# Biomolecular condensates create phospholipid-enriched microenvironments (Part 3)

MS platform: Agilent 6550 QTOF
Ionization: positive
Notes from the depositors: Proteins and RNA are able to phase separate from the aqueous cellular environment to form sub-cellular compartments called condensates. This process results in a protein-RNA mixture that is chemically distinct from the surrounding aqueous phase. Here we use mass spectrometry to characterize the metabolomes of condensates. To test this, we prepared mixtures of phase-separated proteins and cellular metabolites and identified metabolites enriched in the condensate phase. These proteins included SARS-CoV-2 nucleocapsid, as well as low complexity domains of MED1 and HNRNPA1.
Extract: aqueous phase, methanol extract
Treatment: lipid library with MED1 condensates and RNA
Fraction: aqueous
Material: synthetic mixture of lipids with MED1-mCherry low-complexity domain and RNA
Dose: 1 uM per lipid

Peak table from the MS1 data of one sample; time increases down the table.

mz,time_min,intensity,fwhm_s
326.378,9.60,2.0e4,8
346.019,9.62,1.6e4,5
270.316,9.64,2.2e4,8
461.359,9.65,3.2e4,41
360.363,9.67,3.3e4,10
306.130,9.67,2.9e4,29
312.326,9.67,2.2e4,11
238.116,9.67,1.6e4,36
317.057,9.69,1.5e4,8
309.044,9.69,1.2e4,5
412.282,9.70,4.8e4,41
473.265,9.70,4.1e4,41
138.091,9.70,2.7e4,38
342.335,9.70,1.9e4,7
343.224,9.70,1.7e4,33
208.170,9.70,1.7e4,36
242.284,9.70,1.5e4,5
721.507,9.70,1.5e4,33
234.206,9.70,1.4e4,6
371.289,9.70,1.3e4,8
379.183,9.72,2.9e4,36
199.168,9.72,1.1e4,5
284.295,9.74,2.0e4,18
198.151,9.74,1.1e4,4
267.214,9.75,1.2e4,5
423.431,9.77,4.2e4,12
246.109,9.80,2.7e4,11
370.091,9.80,1.9e4,14
247.093,9.82,2.5e4,13
186.087,9.82,1.8e4,12
188.103,9.84,4.6e4,11
159.076,9.84,3.4e4,13
275.136,9.87,2.8e4,10
143.081,9.87,1.0e4,10
258.279,9.90,1.3e4,9
256.263,9.90,1.1e4,10
286.273,9.90,8.7e3,4
304.300,9.92,4.2e4,11
637.133,9.92,3.2e4,11
430.389,9.92,1.4e4,8
689.065,9.92,1.2e4,4
244.206,9.94,4.3e4,17
191.103,9.94,2.3e4,26
305.295,9.94,1.2e4,6
651.142,9.94,1.2e4,6
199.169,9.94,1.0e4,19
562.096,9.94,9.9e3,5
385.262,9.94,9.7e3,17
165.113,9.94,9.5e3,5
302.197,9.95,2.6e4,44
653.124,9.95,1.6e4,6
428.374,9.95,1.6e4,9
360.035,9.95,1.4e4,6
281.295,9.95,1.2e4,7
233.190,9.95,9.9e3,9
285.216,9.95,9.8e3,18
715.489,9.95,9.7e3,15
219.138,9.97,2.1e4,36
213.185,9.97,1.5e4,19
291.012,9.97,1.4e4,7
254.175,9.97,1.4e4,16
385.306,9.97,1.3e4,19
241.216,9.97,1.2e4,20
199.107,9.97,1.2e4,8
291.266,9.97,1.1e4,18
299.232,9.97,1.1e4,18
185.153,9.97,9.7e3,17
652.130,9.97,9.7e3,5
279.161,9.98,1.6e4,24
313.247,9.98,1.2e4,19
255.233,9.98,1.0e4,18
331.100,9.98,8.6e3,6
402.357,10.00,2.4e4,11
371.254,10.00,2.3e4,37
411.286,10.00,1.6e4,33
343.260,10.00,1.4e4,31
227.201,10.00,1.3e4,32
315.229,10.00,1.3e4,15
121.051,10.00,1.1e4,20
249.192,10.00,9.5e3,10
283.203,10.02,2.8e4,38
124.076,10.02,1.9e4,13
317.057,10.02,1.6e4,17
327.267,10.02,1.5e4,9
252.240,10.02,1.4e4,19
371.289,10.02,1.2e4,20
301.215,10.02,9.7e3,15
413.337,10.02,9.6e3,17
230.248,10.03,4.5e4,10
326.205,10.03,3.0e4,49
228.232,10.03,2.2e4,14
122.082,10.03,2.2e4,15
222.116,10.03,2.1e4,37
215.103,10.03,1.9e4,9
120.065,10.03,1.8e4,7
209.155,10.03,1.4e4,20
60.062,10.03,1.3e4,19
327.264,10.03,1.2e4,20
341.281,10.03,1.1e4,17
474.268,10.03,1.1e4,19
